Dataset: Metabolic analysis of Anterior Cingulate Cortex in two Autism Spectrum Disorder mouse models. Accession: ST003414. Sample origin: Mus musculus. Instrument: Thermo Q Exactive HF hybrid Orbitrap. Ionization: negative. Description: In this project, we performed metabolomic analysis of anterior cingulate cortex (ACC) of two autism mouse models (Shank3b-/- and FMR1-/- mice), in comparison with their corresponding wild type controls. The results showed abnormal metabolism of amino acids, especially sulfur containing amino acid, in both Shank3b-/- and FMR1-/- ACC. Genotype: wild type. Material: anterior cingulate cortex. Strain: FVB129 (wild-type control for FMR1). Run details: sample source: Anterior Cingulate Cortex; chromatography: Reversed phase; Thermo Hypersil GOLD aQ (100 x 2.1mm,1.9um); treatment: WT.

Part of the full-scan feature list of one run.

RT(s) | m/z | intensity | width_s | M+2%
67 | 331.0093 | 8.4e4 | 3 | -
67 | 166.9759 | 7.7e4 | 5 | -
67 | 212.9017 | 5.0e5 | 3 | -
67 | 217.8546 | 4.9e5 | 4 | -
67 | 316.8911 | 3.0e5 | 3 | 15
67 | 169.9096 | 2.8e5 | 3 | -
67 | 168.9117 | 2.7e5 | 4 | -
67 | 240.9094 | 2.5e5 | 3 | -
67 | 239.9135 | 2.4e5 | 4 | -
67 | 185.8780 | 2.3e5 | 3 | -
67 | 214.8973 | 2.3e5 | 3 | -
67 | 214.9296 | 1.4e5 | 2 | -
67 | 170.9071 | 1.4e5 | 3 | -
67 | 186.8759 | 1.4e5 | 3 | -
67 | 175.9335 | 1.4e5 | 3 | -
67 | 340.7970 | 1.3e5 | 3 | -
67 | 200.8595 | 1.1e5 | 4 | -
67 | 236.0438 | 1.1e5 | 10 | -
67 | 199.8517 | 9.9e4 | 3 | -
67 | 338.7964 | 9.5e4 | 3 | -
67 | 389.8615 | 9.4e4 | 3 | -
67 | 251.8456 | 9.1e4 | 2 | -
67 | 187.8734 | 8.8e4 | 3 | -
67 | 337.7973 | 8.8e4 | 2 | -
67 | 315.8947 | 8.5e4 | 3 | -
67 | 196.9030 | 8.3e4 | 4 | -
67 | 390.8596 | 7.9e4 | 3 | -
67 | 348.8492 | 7.7e4 | 3 | -
67 | 250.8481 | 7.0e4 | 2 | -
67 | 334.7986 | 7.0e4 | 3 | -
67 | 366.8924 | 6.8e4 | 4 | -
68 | 196.8860 | 5.5e5 | 2 | -
68 | 249.9537 | 3.3e5 | 4 | -
68 | 174.0011 | 3.0e5 | 2 | -
68 | 328.9267 | 2.6e5 | 3 | -
68 | 214.8602 | 2.3e5 | 4 | -
68 | 248.9560 | 2.3e5 | 4 | -
68 | 294.8321 | 2.0e5 | 3 | -
68 | 327.9289 | 1.8e5 | 2 | -
68 | 218.8530 | 1.2e5 | 4 | -
68 | 466.9431 | 1.2e5 | 3 | -
68 | 261.0734 | 1.2e5 | 4 | -
68 | 316.7799 | 9.3e4 | 2 | -
68 | 116.9338 | 8.2e4 | 6 | -
68 | 364.9810 | 8.0e4 | 2 | -
68 | 205.9274 | 7.9e4 | 4 | -
68 | 329.9233 | 7.5e4 | 2 | -
68 | 232.9403 | 3.9e5 | 3 | -
68 | 291.9769 | 3.8e5 | 3 | -
68 | 152.9869 | 3.7e5 | 3 | -
68 | 138.9713 | 3.4e5 | 3 | -
68 | 406.0075 | 2.2e5 | 2 | -
68 | 156.9452 | 1.8e5 | 10 | -
68 | 154.9661 | 1.5e5 | 3 | -
68 | 405.0097 | 1.5e5 | 2 | -
68 | 319.0446 | 1.4e5 | 4 | -
68 | 170.9398 | 1.3e5 | 3 | -
68 | 210.9924 | 1.3e5 | 3 | -
68 | 174.9345 | 1.3e5 | 18 | -
68 | 167.0025 | 1.3e5 | 3 | -
68 | 467.9408 | 1.1e5 | 3 | -
68 | 375.9620 | 9.1e4 | 3 | -
68 | 406.9214 | 9.0e4 | 2 | -
68 | 245.9926 | 8.6e4 | 2 | -
68 | 264.9456 | 8.6e4 | 3 | -
68 | 118.9332 | 8.4e4 | 15 | -
68 | 356.9894 | 8.3e4 | 4 | -
68 | 246.9903 | 7.2e4 | 3 | -
68 | 407.9192 | 6.9e4 | 3 | -
69 | 165.0199 | 4.6e5 | 5 | -
69 | 211.9663 | 3.4e5 | 3 | -
69 | 328.9364 | 3.3e5 | 3 | -
69 | 268.9168 | 2.8e5 | 3 | -
69 | 289.9623 | 2.3e5 | 3 | -
69 | 182.9975 | 2.1e5 | 3 | -
69 | 289.0339 | 2.1e5 | 4 | -
69 | 282.2526 | 2.0e5 | 672 | -
69 | 255.9552 | 1.7e5 | 5 | -
69 | 293.9910 | 1.7e5 | 3 | -
69 | 327.9385 | 1.7e5 | 3 | -
69 | 116.9060 | 1.4e5 | 10 | -
69 | 377.0150 | 1.3e5 | 3 | -
69 | 200.9869 | 1.2e5 | 2 | -
69 | 362.9992 | 1.1e5 | 3 | -
69 | 239.9614 | 9.6e4 | 3 | -
70 | 261.9874 | 5.5e5 | 4 | -
70 | 156.0308 | 5.5e5 | 4 | -
70 | 247.9718 | 5.4e5 | 4 | -
70 | 178.8850 | 5.0e5 | 3 | -
70 | 289.1164 | 4.0e5 | 4 | -
70 | 300.9411 | 3.9e5 | 3 | -
70 | 286.9254 | 3.2e5 | 3 | -
70 | 117.0198 | 2.9e5 | 6 | -
70 | 371.0717 | 2.8e5 | 3 | -
70 | 336.0017 | 2.7e5 | 3 | -
70 | 214.9067 | 2.7e5 | 4 | -
70 | 299.9435 | 2.2e5 | 3 | -
70 | 249.9669 | 2.1e5 | 4 | -
70 | 363.9969 | 2.1e5 | 2 | -
70 | 174.9475 | 2.0e5 | 4 | -
70 | 173.0099 | 2.0e5 | 3 | -
70 | 168.9914 | 1.8e5 | 4 | -
70 | 168.9211 | 1.6e5 | 4 | -
70 | 312.9629 | 1.5e5 | 4 | -
70 | 112.0409 | 1.5e5 | 4 | -
70 | 256.9512 | 1.5e5 | 4 | -
70 | 311.9647 | 1.5e5 | 3 | -
70 | 175.0383 | 1.3e5 | 4 | -
70 | 194.9976 | 1.3e5 | 3 | -
70 | 111.0093 | 1.2e5 | 9 | -
70 | 169.9192 | 1.1e5 | 4 | -
71 | 191.0203 | 5.6e5 | 5 | -
71 | 228.0497 | 4.6e5 | 4 | -
71 | 294.0005 | 4.5e5 | 3 | -
71 | 315.0823 | 4.3e5 | 3 | -
71 | 251.9899 | 4.1e5 | 4 | -
71 | 343.0769 | 4.1e5 | 3 | -
71 | 329.0613 | 3.9e5 | 3 | -
71 | 245.9719 | 3.7e5 | 3 | -
71 | 194.9470 | 3.7e5 | 3 | -
71 | 216.9290 | 3.5e5 | 3 | -
71 | 295.9122 | 3.2e5 | 3 | -
71 | 176.9366 | 2.9e5 | 4 | -
71 | 278.0267 | 2.6e5 | 3 | -
71 | 256.0447 | 2.4e5 | 4 | -
71 | 196.0232 | 2.1e5 | 5 | -
71 | 263.9822 | 2.1e5 | 4 | -
71 | 243.9767 | 2.1e5 | 8 | -
71 | 237.9893 | 1.8e5 | 3 | -
71 | 333.0603 | 1.8e5 | 5 | -
71 | 599.0990 | 1.7e5 | 5 | -
71 | 300.0500 | 1.7e5 | 5 | -
71 | 294.9145 | 1.5e5 | 4 | -
71 | 188.0569 | 1.4e5 | 4 | -
71 | 313.9612 | 1.3e5 | 5 | -
71 | 350.0177 | 1.3e5 | 5 | -
71 | 131.0354 | 1.3e5 | 7 | -
71 | 273.0389 | 1.2e5 | 4 | -
71 | 164.9576 | 9.0e4 | 7 | -
71 | 278.9822 | 6.2e5 | 4 | -
71 | 565.0494 | 5.3e5 | 5 | -
71 | 147.0306 | 4.9e5 | 5 | -
71 | 238.9408 | 4.5e5 | 4 | -
71 | 129.0199 | 4.4e5 | 6 | -
71 | 204.0051 | 4.2e5 | 3 | -
71 | 161.0462 | 3.8e5 | 6 | -
71 | 250.0316 | 3.8e5 | 5 | -
71 | 224.9252 | 3.7e5 | 3 | -
71 | 236.0158 | 3.7e5 | 5 | -
71 | 214.0340 | 3.6e5 | 4 | -
71 | 287.9876 | 3.2e5 | 3 | -
71 | 189.8645 | 2.9e5 | 4 | -
71 | 321.0384 | 2.9e5 | 3 | -
71 | 295.9955 | 2.9e5 | 7 | -
71 | 222.0155 | 2.7e5 | 6 | -
71 | 154.0127 | 1.9e5 | 4 | -
71 | 188.8666 | 1.9e5 | 3 | -
71 | 228.0647 | 1.5e5 | 4 | -
71 | 413.0347 | 1.2e5 | 5 | -
71 | 184.0023 | 1.2e5 | 6 | -
71 | 197.9710 | 1.2e5 | 3 | -
71 | 587.0313 | 1.2e5 | 4 | -
71 | 175.0616 | 9.5e4 | 4 | -
71 | 326.9812 | 9.4e4 | 3 | -
71 | 220.9744 | 9.3e4 | 6 | -
71 | 294.9975 | 8.2e4 | 8 | -
72 | 104.0358 | 5.5e5 | 5 | -
72 | 154.9288 | 5.2e5 | 3 | -
72 | 210.9319 | 5.1e5 | 5 | -
72 | 225.0623 | 4.5e5 | 4 | -
72 | 183.9635 | 4.4e5 | 3 | -
72 | 279.0277 | 4.3e5 | 3 | -
72 | 138.8907 | 3.8e5 | 3 | -
72 | 611.1466 | 3.6e5 | 4 | 54
72 | 315.0255 | 3.3e5 | 4 | -
72 | 213.9270 | 3.2e5 | 5 | -
72 | 212.9282 | 3.0e5 | 5 | -
72 | 131.0466 | 2.9e5 | 5 | -
72 | 225.9873 | 2.8e5 | 3 | -
72 | 220.9303 | 2.7e5 | 4 | -
72 | 189.9895 | 1.9e5 | 3 | -
72 | 301.0098 | 1.7e5 | 3 | -
72 | 156.9258 | 1.7e5 | 3 | -
72 | 287.0093 | 1.7e5 | 3 | -
72 | 447.0637 | 1.7e5 | 5 | -
72 | 273.0006 | 1.6e5 | 3 | -
72 | 211.9716 | 1.5e5 | 3 | -
72 | 165.0410 | 1.3e5 | 4 | -
72 | 127.8741 | 1.3e5 | 3 | -
72 | 180.8603 | 1.2e5 | 3 | -
72 | 186.8871 | 1.2e5 | 5 | -
72 | 309.0175 | 8.9e4 | 3 | -
72 | 372.9837 | 8.9e4 | 5 | -
72 | 239.9490 | 8.0e4 | 5 | -
72 | 259.9409 | 7.6e4 | 3 | -
72 | 301.9655 | 7.3e4 | 3 | -
73 | 116.9729 | 4.6e5 | 4 | -
73 | 203.0208 | 4.0e5 | 4 | -
73 | 445.0545 | 3.0e5 | 4 | -
73 | 300.9679 | 3.0e5 | 6 | -
73 | 305.0696 | 2.7e5 | 4 | -
73 | 286.9788 | 2.5e5 | 4 | -
73 | 186.0391 | 2.4e5 | 7 | -
73 | 221.9850 | 2.0e5 | 6 | -
73 | 249.0228 | 1.9e5 | 3 | -
73 | 118.9699 | 1.7e5 | 4 | -
73 | 299.9702 | 1.7e5 | 5 | -
73 | 293.9332 | 1.7e5 | 4 | -
73 | 251.0328 | 1.6e5 | 4 | -
73 | 298.0246 | 1.6e5 | 4 | -
73 | 161.9945 | 1.5e5 | 3 | -
73 | 125.8930 | 1.2e5 | 4 | -
73 | 633.1282 | 1.2e5 | 3 | -
73 | 223.9333 | 1.2e5 | 4 | -
73 | 314.0980 | 1.1e5 | 4 | -
73 | 160.0153 | 1.1e5 | 3 | -
73 | 214.0494 | 1.0e5 | 4 | -
73 | 280.9796 | 7.7e4 | 4 | -
73 | 250.9852 | 7.5e4 | 5 | -
74 | 127.0518 | 5.2e5 | 5 | -
74 | 279.0165 | 4.1e5 | 6 | -
74 | 606.0762 | 4.1e5 | 4 | -
74 | 222.9541 | 3.4e5 | 7 | -
74 | 265.0213 | 2.5e5 | 4 | -
74 | 213.0499 | 2.0e5 | 5 | -
74 | 278.0187 | 1.9e5 | 5 | -
74 | 288.0142 | 1.8e5 | 5 | -
74 | 382.9711 | 1.7e5 | 6 | -
74 | 191.9953 | 1.7e5 | 5 | -
74 | 313.1140 | 1.6e5 | 2 | -
74 | 171.9475 | 1.4e5 | 2 | -
74 | 240.9467 | 1.4e5 | 6 | -
74 | 370.0172 | 1.4e5 | 5 | -
74 | 381.9736 | 1.4e5 | 5 | -
74 | 265.0010 | 1.3e5 | 5 | -
74 | 308.0333 | 1.3e5 | 2 | -
74 | 218.9952 | 1.1e5 | 5 | -
74 | 223.9516 | 1.1e5 | 5 | -
74 | 272.0872 | 1.1e5 | 3 | -
74 | 260.9766 | 1.1e5 | 7 | -
74 | 628.0580 | 9.5e4 | 4 | -
74 | 201.9819 | 8.8e4 | 5 | -
74 | 125.0361 | 8.1e4 | 12 | -
74 | 295.0528 | 8.0e4 | 3 | -
74 | 375.9366 | 7.9e4 | 4 | -
74 | 280.0133 | 7.9e4 | 5 | -
74 | 322.0454 | 7.7e4 | 3 | -
74 | 192.9558 | 7.7e4 | 4 | -
74 | 263.9260 | 7.5e4 | 3 | -
75 | 170.0440 | 4.7e5 | 8 | -
75 | 127.9970 | 3.7e5 | 6 | -
75 | 230.0399 | 3.0e5 | 3 | -
75 | 244.9746 | 2.9e5 | 8 | -
75 | 309.0689 | 2.6e5 | 5 | -
75 | 277.0742 | 2.2e5 | 3 | -
75 | 262.0010 | 2.2e5 | 5 | -
75 | 243.0395 | 1.7e5 | 5 | -
75 | 141.0094 | 1.3e5 | 16 | -
75 | 124.9919 | 1.2e5 | 3 | -
75 | 224.9594 | 1.1e5 | 2 | -
75 | 261.0040 | 9.6e4 | 3 | -
75 | 265.0484 | 8.1e4 | 3 | -
75 | 487.1017 | 7.1e4 | 2 | -
75 | 264.0030 | 6.9e4 | 4 | -
75 | 308.0995 | 5.2e5 | 5 | -
75 | 118.0514 | 4.8e5 | 4 | -
75 | 271.1042 | 3.8e5 | 4 | -
75 | 200.0545 | 3.3e5 | 6 | -
75 | 143.9920 | 2.0e5 | 6 | -
75 | 282.9585 | 1.5e5 | 9 | -
75 | 216.0495 | 1.5e5 | 2 | -
75 | 167.0442 | 1.4e5 | 5 | -
75 | 361.0196 | 1.2e5 | 5 | -
75 | 391.0721 | 1.2e5 | 4 | -
75 | 360.0216 | 8.1e4 | 5 | -
75 | 266.0626 | 8.0e4 | 5 | -
75 | 464.9744 | 7.6e4 | 5 | -
75 | 303.9885 | 6.9e4 | 4 | -
75 | 257.0761 | 6.1e5 | 4 | -
75 | 204.9657 | 4.6e5 | 5 | -
75 | 140.9882 | 3.3e5 | 6 | -
75 | 189.9763 | 2.8e5 | 3 | -
75 | 230.0653 | 2.7e5 | 3 | -
75 | 245.0445 | 1.8e5 | 5 | -
75 | 286.9691 | 1.7e5 | 4 | -
75 | 298.9324 | 1.5e5 | 7 | -
75 | 251.9958 | 1.3e5 | 4 | -
75 | 148.9807 | 1.2e5 | 2 | -
75 | 200.0335 | 1.0e5 | 5 | -
75 | 390.1025 | 9.9e4 | 3 | -
75 | 191.0374 | 8.9e4 | 3 | -
75 | 443.0229 | 8.8e4 | 5 | -
75 | 131.0831 | 7.5e4 | 7 | -
76 | 140.9870 | 5.2e5 | 8 | -
76 | 214.0703 | 4.8e5 | 4 | -
76 | 115.0212 | 3.6e5 | 6 | -
76 | 369.9697 | 3.2e5 | 5 | -
76 | 287.9667 | 2.8e5 | 4 | -
76 | 141.0488 | 2.8e5 | 14 | -
76 | 181.0723 | 2.3e5 | 6 | -
76 | 206.9612 | 1.9e5 | 4 | -
76 | 368.9720 | 1.8e5 | 4 | -
76 | 433.0117 | 1.5e5 | 3 | -
76 | 283.0417 | 1.4e5 | 3 | -
76 | 385.9441 | 1.3e5 | 5 | -
76 | 451.9734 | 1.2e5 | 3 | -
76 | 351.0086 | 9.6e4 | 4 | -
76 | 126.9055 | 9.0e4 | 3 | -
76 | 384.9464 | 8.2e4 | 3 | -
76 | 114.0248 | 7.7e4 | 5 | -
76 | 380.9360 | 7.5e4 | 3 | -
76 | 382.9233 | 7.3e4 | 3 | -
77 | 253.0312 | 2.9e5 | 5 | -
77 | 335.0346 | 2.6e5 | 5 | -
77 | 209.0048 | 2.2e5 | 11 | -
77 | 417.0380 | 1.6e5 | 5 | -
77 | 294.0298 | 1.4e5 | 7 | -
77 | 500.9778 | 1.1e5 | 10 | -
77 | 466.9702 | 9.0e4 | 12 | -
77 | 321.0185 | 8.7e4 | 4 | -
77 | 562.9890 | 7.4e4 | 10 | -
78 | 320.9978 | 6.2e5 | 11 | 8
78 | 387.0271 | 5.4e5 | 9 | 22
78 | 481.9842 | 5.2e5 | 12 | -
78 | 238.9945 | 3.1e5 | 12 | -
78 | 480.9862 | 3.1e5 | 13 | -
78 | 310.1153 | 2.9e5 | 7 | -
78 | 418.9751 | 2.3e5 | 10 | -
78 | 485.0045 | 1.9e5 | 9 | -
78 | 469.0303 | 1.4e5 | 9 | -
78 | 306.9822 | 1.4e5 | 11 | -
78 | 151.0617 | 1.4e5 | 6 | -
78 | 563.9875 | 1.1e5 | 11 | -
78 | 403.0215 | 7.7e4 | 3 | -
78 | 376.0722 | 4.2e5 | 4 | -
78 | 112.0520 | 4.0e5 | 10 | -
78 | 403.0010 | 4.0e5 | 10 | 20
78 | 329.0047 | 3.5e5 | 5 | -
78 | 392.0464 | 3.4e5 | 4 | -
78 | 411.0080 | 2.9e5 | 5 | -
78 | 258.0504 | 2.9e5 | 3 | -
78 | 474.0497 | 2.6e5 | 4 | -
78 | 250.0217 | 2.6e5 | 4 | -
78 | 328.0069 | 2.5e5 | 4 | -
78 | 277.0594 | 2.5e5 | 3 | -
78 | 215.0404 | 2.3e5 | 3 | -
78 | 298.1141 | 2.2e5 | 3 | -
78 | 247.9989 | 1.9e5 | 3 | -
78 | 458.0759 | 1.9e5 | 4 | -
78 | 199.0454 | 1.6e5 | 3 | -
78 | 215.0541 | 1.4e5 | 8 | -
78 | 241.0925 | 1.3e5 | 3 | -
78 | 255.1080 | 1.2e5 | 3 | -
78 | 316.0511 | 9.2e4 | 3 | -
78 | 324.0799 | 9.1e4 | 3 | -
78 | 460.0338 | 8.6e4 | 3 | -
79 | 299.0884 | 5.4e5 | 3 | -
79 | 240.0496 | 4.9e5 | 4 | -
79 | 246.0036 | 4.5e5 | 4 | -
79 | 281.0874 | 4.3e5 | 3 | -
79 | 204.9795 | 2.9e5 | 4 | -
79 | 152.0446 | 2.9e5 | 5 | -
79 | 310.0431 | 2.2e5 | 4 | -
79 | 234.0478 | 1.9e5 | 3 | -
79 | 426.9817 | 1.9e5 | 4 | -
79 | 410.0099 | 1.7e5 | 5 | -
79 | 490.0239 | 1.6e5 | 3 | -
79 | 280.0532 | 1.5e5 | 3 | -
79 | 199.0227 | 1.5e5 | 7 | -
79 | 154.0627 | 1.5e5 | 8 | -
79 | 332.0251 | 1.4e5 | 3 | -
79 | 203.9816 | 1.2e5 | 3 | -
79 | 214.0243 | 1.2e5 | 3 | -
79 | 269.9807 | 1.1e5 | 3 | -
79 | 408.0203 | 1.1e5 | 3 | -
79 | 344.9785 | 9.8e4 | 4 | -
79 | 330.0016 | 9.4e4 | 3 | -
79 | 556.0532 | 8.3e4 | 4 | -
79 | 569.0062 | 8.2e4 | 3 | -
80 | 196.0596 | 3.1e5 | 3 | -
80 | 142.9757 | 2.1e5 | 15 | -
80 | 291.0168 | 1.9e5 | 3 | -
80 | 196.0232 | 1.6e5 | 4 | -
80 | 239.1154 | 1.5e5 | 6 | -
80 | 101.0248 | 1.4e5 | 19 | -
80 | 183.0280 | 1.2e5 | 4 | -
81 | 291.0081 | 2.5e5 | 10 | -
81 | 385.9648 | 2.3e5 | 15 | -
81 | 336.9718 | 1.9e5 | 12 | -
81 | 467.9682 | 1.9e5 | 11 | -
81 | 220.0834 | 1.8e5 | 5 | -
81 | 483.9424 | 1.7e5 | 11 | -
81 | 384.9671 | 1.6e5 | 17 | -
81 | 119.0354 | 1.5e5 | 6 | -
81 | 169.0124 | 1.4e5 | 5 | -
81 | 579.9615 | 1.2e5 | 11 | -
81 | 388.9853 | 1.2e5 | 8 | -
81 | 578.9637 | 9.1e4 | 10 | -
82 | 341.1098 | 5.1e5 | 3 | -
82 | 223.0830 | 3.6e5 | 5 | -
